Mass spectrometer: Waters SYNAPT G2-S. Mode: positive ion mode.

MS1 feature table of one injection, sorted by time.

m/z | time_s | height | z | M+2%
738.623 | 779 | 4.2e2 | - | -
722.496 | 779 | 4.0e2 | - | -
812.538 | 781 | 5.6e4 | 1 | 11
603.531 | 781 | 2.9e4 | 1 | -
838.548 | 781 | 6.0e3 | 1 | 11
788.538 | 781 | 2.7e3 | - | -
625.515 | 781 | 1.6e3 | 1 | -
361.272 | 781 | 1.4e3 | - | -
313.272 | 781 | 1.2e3 | - | -
540.445 | 781 | 1.1e3 | - | -
792.667 | 781 | 9.4e2 | 1 | -
203.178 | 781 | 8.6e2 | - | -
371.324 | 781 | 8.2e2 | - | -
628.673 | 781 | 7.3e2 | - | -
853.564 | 781 | 7.2e2 | 1 | -
606.543 | 781 | 6.9e2 | - | -
628.366 | 781 | 5.3e2 | 3 | -
584.470 | 781 | 5.1e2 | - | -
655.380 | 781 | 5.0e2 | - | -
600.465 | 781 | 4.5e2 | - | -
627.531 | 783 | 8.0e5 | - | -
629.538 | 783 | 7.9e4 | 1 | -
493.386 | 783 | 1.7e3 | - | -
628.573 | 783 | 1.6e3 | - | -
603.290 | 783 | 1.3e3 | - | -
615.495 | 783 | 1.1e3 | - | -
713.507 | 783 | 1.0e3 | 1 | -
628.738 | 783 | 9.5e2 | - | -
584.325 | 783 | 8.1e2 | - | -
585.521 | 783 | 7.7e2 | - | -
628.603 | 783 | 7.2e2 | - | -
340.290 | 783 | 6.1e2 | - | -
628.129 | 783 | 5.9e2 | 3 | -
465.357 | 783 | 5.4e2 | - | -
627.904 | 783 | 5.1e2 | 2 | -
629.757 | 783 | 4.0e2 | - | -
887.559 | 787 | 2.0e4 | 1 | 16
945.611 | 787 | 9.6e3 | - | -
240.231 | 787 | 3.2e3 | 1 | -
766.650 | 787 | 3.1e3 | - | -
904.585 | 787 | 2.6e3 | 1 | -
947.616 | 787 | 1.9e3 | - | -
833.598 | 787 | 1.0e3 | - | -
627.702 | 787 | 9.4e2 | - | -
922.761 | 787 | 9.0e2 | - | -
696.573 | 787 | 8.9e2 | - | -
807.578 | 787 | 8.9e2 | - | -
369.350 | 787 | 8.8e2 | - | -
556.438 | 787 | 7.1e2 | - | -
628.851 | 787 | 6.6e2 | - | -
963.799 | 787 | 6.6e2 | - | -
629.777 | 787 | 6.0e2 | - | -
931.593 | 787 | 5.7e2 | - | -
441.320 | 787 | 5.4e2 | - | -
628.971 | 787 | 5.3e2 | - | -
885.708 | 787 | 4.1e2 | - | -
688.520 | 787 | 4.0e2 | - | -
109.101 | 787 | 4.0e2 | - | -
403.320 | 787 | 4.0e2 | - | -
627.964 | 787 | 3.8e2 | - | -
628.495 | 789 | 1.5e3 | - | -
513.369 | 789 | 1.4e3 | - | -
512.410 | 789 | 9.3e2 | - | -
600.505 | 789 | 8.3e2 | - | -
935.562 | 789 | 6.8e2 | - | -
628.432 | 789 | 5.4e2 | 2 | -
251.044 | 789 | 5.2e2 | - | -
513.238 | 789 | 4.0e2 | - | -
362.276 | 789 | 3.9e2 | - | -
611.345 | 791 | 6.7e3 | 1 | -
633.326 | 791 | 2.8e3 | 1 | -
885.540 | 791 | 2.2e3 | - | -
870.591 | 791 | 8.5e2 | - | -
669.400 | 791 | 7.8e2 | - | -
631.489 | 791 | 5.5e2 | - | -
566.314 | 791 | 5.3e2 | - | -
649.299 | 791 | 4.9e2 | - | -
644.488 | 791 | 4.6e2 | - | -
327.232 | 791 | 4.4e2 | - | -
284.330 | 793 | 1.1e4 | - | -
655.553 | 793 | 1.3e3 | - | -
363.309 | 793 | 1.0e3 | - | -
491.371 | 793 | 7.6e2 | - | -
468.372 | 793 | 6.0e2 | - | -
367.333 | 793 | 5.0e2 | - | -
628.307 | 793 | 4.0e2 | - | -
576.504 | 795 | 1.3e3 | - | -
589.476 | 795 | 8.2e2 | - | -
407.334 | 795 | 7.6e2 | - | -
628.339 | 795 | 5.5e2 | - | -
921.610 | 795 | 5.1e2 | - | -
282.277 | 795 | 5.1e2 | - | -
628.165 | 795 | 5.0e2 | - | -
598.488 | 795 | 4.5e2 | - | -
628.379 | 795 | 4.5e2 | - | -
811.519 | 795 | 4.1e2 | - | -
628.803 | 797 | 6.6e2 | - | -
629.467 | 797 | 5.7e2 | - | -
604.293 | 797 | 5.4e2 | - | -
479.374 | 797 | 4.2e2 | - | -
909.496 | 797 | 4.0e2 | - | -
599.499 | 800 | 1.2e3 | - | -
646.547 | 800 | 1.1e3 | - | -
628.843 | 800 | 7.4e2 | - | -
871.724 | 800 | 4.8e2 | - | -
813.492 | 800 | 4.0e2 | - | -
854.563 | 800 | 3.8e2 | - | -
593.334 | 802 | 4.3e3 | 1 | -
651.386 | 802 | 2.3e3 | - | -
615.315 | 802 | 1.9e3 | - | -
341.091 | 802 | 1.1e3 | - | -
928.504 | 802 | 6.7e2 | - | -
627.454 | 802 | 6.5e2 | - | -
400.377 | 802 | 4.3e2 | - | -
672.522 | 802 | 4.1e2 | - | -
612.536 | 802 | 4.0e2 | - | -
627.594 | 804 | 1.0e3 | - | -
361.362 | 804 | 8.4e2 | - | -
494.389 | 804 | 8.3e2 | - | -
628.772 | 804 | 6.8e2 | - | -
628.454 | 804 | 6.3e2 | - | -
479.369 | 804 | 5.1e2 | - | -
870.579 | 804 | 4.9e2 | - | -
807.590 | 804 | 4.6e2 | - | -
629.029 | 804 | 4.4e2 | - | -
628.857 | 804 | 4.0e2 | - | -
360.361 | 806 | 1.9e3 | - | -
870.554 | 806 | 1.0e3 | - | -
627.834 | 806 | 5.5e2 | - | -
628.228 | 806 | 4.6e2 | - | -
629.485 | 808 | 6.3e2 | - | -
658.505 | 808 | 5.9e2 | - | -
834.597 | 808 | 5.5e2 | - | -
964.782 | 808 | 4.3e2 | - | -
629.329 | 808 | 4.3e2 | - | -
951.538 | 808 | 3.9e2 | 1 | -
338.339 | 808 | 3.9e2 | - | -
890.572 | 810 | 4.6e2 | - | -
628.180 | 810 | 4.1e2 | - | -
399.356 | 810 | 3.8e2 | - | -
946.614 | 814 | 5.3e3 | - | -
833.588 | 814 | 5.9e2 | - | -
526.430 | 814 | 4.6e2 | - | -
869.718 | 814 | 4.6e2 | - | -
628.443 | 814 | 4.5e2 | - | -
883.692 | 814 | 4.0e2 | - | -
628.464 | 816 | 5.8e2 | - | -
613.346 | 816 | 5.0e2 | - | -
948.623 | 816 | 4.5e2 | - | -
628.099 | 816 | 4.0e2 | - | -
885.703 | 816 | 4.0e2 | - | -
161.059 | 818 | 8.2e3 | 1 | -
133.064 | 818 | 2.4e3 | - | -
901.516 | 818 | 7.5e2 | - | -
934.557 | 818 | 4.9e2 | - | -
179.069 | 818 | 4.9e2 | - | -
591.485 | 818 | 4.7e2 | - | -
722.591 | 818 | 4.7e2 | - | -
149.023 | 818 | 4.6e2 | - | -
909.667 | 818 | 4.0e2 | - | -
245.225 | 818 | 3.9e2 | - | -
913.577 | 820 | 4.3e2 | - | -
453.354 | 820 | 4.0e2 | - | -
797.515 | 822 | 6.0e2 | - | -
628.305 | 822 | 5.3e2 | - | -
612.541 | 822 | 5.3e2 | - | -
615.316 | 824 | 1.6e3 | - | -
651.389 | 824 | 1.5e3 | - | -
936.557 | 824 | 6.4e2 | - | -
570.454 | 824 | 5.5e2 | - | -
628.968 | 824 | 5.2e2 | - | -
614.481 | 827 | 6.9e2 | - | -
696.580 | 827 | 6.2e2 | - | -
902.519 | 827 | 6.0e2 | - | -
531.403 | 827 | 5.5e2 | - | -
771.500 | 827 | 5.3e2 | - | -
614.516 | 827 | 4.9e2 | - | -
625.361 | 829 | 4.0e3 | 1 | -
647.342 | 829 | 2.2e3 | - | -
527.384 | 829 | 6.1e2 | - | -
768.663 | 829 | 6.0e2 | - | -
361.365 | 829 | 5.0e2 | - | -
861.534 | 829 | 4.3e2 | - | -
683.410 | 829 | 3.9e2 | - | -
628.480 | 831 | 8.1e2 | - | -
616.499 | 831 | 6.1e2 | - | -
949.479 | 831 | 5.5e2 | - | -
628.866 | 831 | 5.2e2 | - | -
526.427 | 831 | 5.2e2 | - | -
871.551 | 831 | 4.9e2 | - | -
859.528 | 833 | 1.6e3 | - | -
591.494 | 833 | 7.3e2 | - | -
875.494 | 833 | 7.1e2 | - | -
617.509 | 833 | 6.1e2 | - | -
507.402 | 833 | 4.6e2 | - | -
787.586 | 833 | 4.3e2 | - | -
633.504 | 833 | 4.1e2 | - | -
894.592 | 833 | 3.9e2 | - | -
928.520 | 835 | 1.7e3 | - | -
815.553 | 835 | 9.3e2 | - | -
